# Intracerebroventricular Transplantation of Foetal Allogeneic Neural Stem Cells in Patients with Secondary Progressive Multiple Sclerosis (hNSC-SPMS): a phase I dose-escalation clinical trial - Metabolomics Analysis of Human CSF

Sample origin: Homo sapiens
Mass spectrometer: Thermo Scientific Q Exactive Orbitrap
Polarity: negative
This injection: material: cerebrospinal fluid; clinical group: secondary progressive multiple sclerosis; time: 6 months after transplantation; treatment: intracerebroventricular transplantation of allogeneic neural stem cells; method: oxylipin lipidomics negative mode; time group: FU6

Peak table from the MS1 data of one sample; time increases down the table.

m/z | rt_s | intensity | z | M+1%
141.0547 | 102 | 2.2e4 | - | -
179.0707 | 102 | 2.1e4 | - | -
141.0659 | 103 | 8.9e4 | - | -
222.0882 | 103 | 4.1e4 | - | -
210.0880 | 103 | 3.8e4 | - | -
176.0458 | 103 | 2.5e4 | - | -
205.9621 | 103 | 2.1e4 | - | -
184.1084 | 103 | 2.0e4 | - | -
111.0551 | 103 | 5.4e4 | - | -
202.1080 | 103 | 2.9e4 | - | -
104.0421 | 103 | 2.8e4 | - | -
199.1082 | 103 | 2.0e4 | - | -
207.9307 | 103 | 1.3e5 | - | -
239.9029 | 103 | 4.9e4 | - | -
236.1040 | 103 | 4.2e4 | - | -
218.0932 | 103 | 3.8e4 | - | -
208.0724 | 103 | 2.2e4 | - | -
281.9049 | 103 | 2.1e4 | - | -
310.8545 | 104 | 3.2e4 | - | -
185.0925 | 104 | 3.0e4 | - | -
197.9018 | 104 | 2.2e4 | - | -
235.9443 | 104 | 1.0e5 | - | -
180.1135 | 104 | 2.6e4 | - | -
236.9121 | 104 | 2.0e4 | - | -
115.0289 | 104 | 1.9e4 | - | -
220.1089 | 105 | 6.9e4 | - | -
253.9551 | 105 | 5.7e4 | - | -
136.0157 | 105 | 3.1e4 | - | -
217.0726 | 105 | 2.3e4 | - | -
213.0884 | 105 | 2.1e4 | - | -
147.9202 | 105 | 7.3e4 | - | -
136.8931 | 105 | 3.1e4 | - | -
158.0351 | 105 | 2.5e4 | - | -
138.0297 | 106 | 3.2e4 | - | -
150.0663 | 106 | 3.0e5 | - | -
127.0137 | 106 | 3.5e4 | - | -
129.0447 | 106 | 2.8e4 | - | -
123.9452 | 106 | 2.3e4 | - | -
129.0294 | 106 | 2.1e4 | - | -
179.0707 | 106 | 2.1e4 | - | -
199.1082 | 106 | 1.9e4 | - | -
192.0772 | 107 | 7.1e4 | - | -
224.1038 | 107 | 3.6e4 | - | -
149.0346 | 107 | 2.8e4 | - | -
175.8608 | 107 | 2.8e4 | - | -
132.0444 | 107 | 2.5e4 | - | -
155.9018 | 107 | 2.4e4 | - | -
136.8924 | 107 | 3.1e4 | - | -
114.0741 | 107 | 2.2e4 | - | -
241.8920 | 107 | 1.9e4 | - | -
182.0928 | 107 | 9.1e4 | - | -
180.0771 | 107 | 7.4e4 | - | -
235.1199 | 107 | 5.3e4 | - | -
244.1203 | 107 | 3.7e4 | - | -
191.0567 | 107 | 3.1e4 | - | -
173.0712 | 107 | 2.0e4 | - | -
166.0977 | 108 | 9.8e4 | - | -
105.0445 | 108 | 7.7e4 | - | -
233.1042 | 108 | 5.1e4 | - | -
177.0662 | 108 | 3.9e4 | - | -
150.0299 | 108 | 3.2e4 | - | -
209.0928 | 108 | 3.1e4 | - | -
250.1197 | 108 | 2.6e4 | - | -
117.0446 | 108 | 2.5e4 | - | -
122.0599 | 108 | 2.4e4 | - | -
210.0780 | 108 | 2.3e4 | - | -
327.9741 | 108 | 1.9e4 | - | -
168.0770 | 109 | 7.2e4 | - | -
108.0554 | 109 | 2.7e4 | - | -
323.8845 | 109 | 2.4e4 | - | -
164.9303 | 109 | 3.2e4 | - | -
228.0888 | 109 | 2.9e4 | - | -
169.0503 | 109 | 2.4e4 | - | -
231.9674 | 109 | 2.2e4 | - | -
123.0552 | 109 | 2.2e5 | - | -
172.0508 | 109 | 2.8e4 | - | -
122.0712 | 109 | 2.6e4 | - | -
248.1152 | 109 | 2.2e4 | - | -
164.0821 | 110 | 1.8e5 | - | -
121.0507 | 110 | 1.5e5 | - | -
221.1041 | 110 | 6.7e4 | - | -
161.0711 | 110 | 3.6e4 | - | -
162.0776 | 110 | 2.5e4 | - | -
131.0353 | 110 | 1.6e5 | - | -
198.0779 | 110 | 3.9e4 | - | -
212.0936 | 110 | 2.6e4 | - | -
147.0666 | 111 | 1.3e5 | - | -
176.0822 | 111 | 1.1e5 | - | -
138.0662 | 111 | 9.2e4 | - | -
146.0714 | 111 | 9.1e4 | - | -
144.0557 | 111 | 9.1e4 | - | -
194.9732 | 111 | 5.8e4 | - | -
245.1040 | 111 | 4.5e4 | - | -
179.0929 | 111 | 4.2e4 | - | -
158.0714 | 111 | 3.8e4 | - | -
259.1198 | 111 | 3.6e4 | - | -
218.1043 | 111 | 3.5e4 | - | -
183.0665 | 111 | 3.2e4 | - | -
242.1045 | 111 | 3.0e4 | - | -
258.1359 | 111 | 2.7e4 | - | -
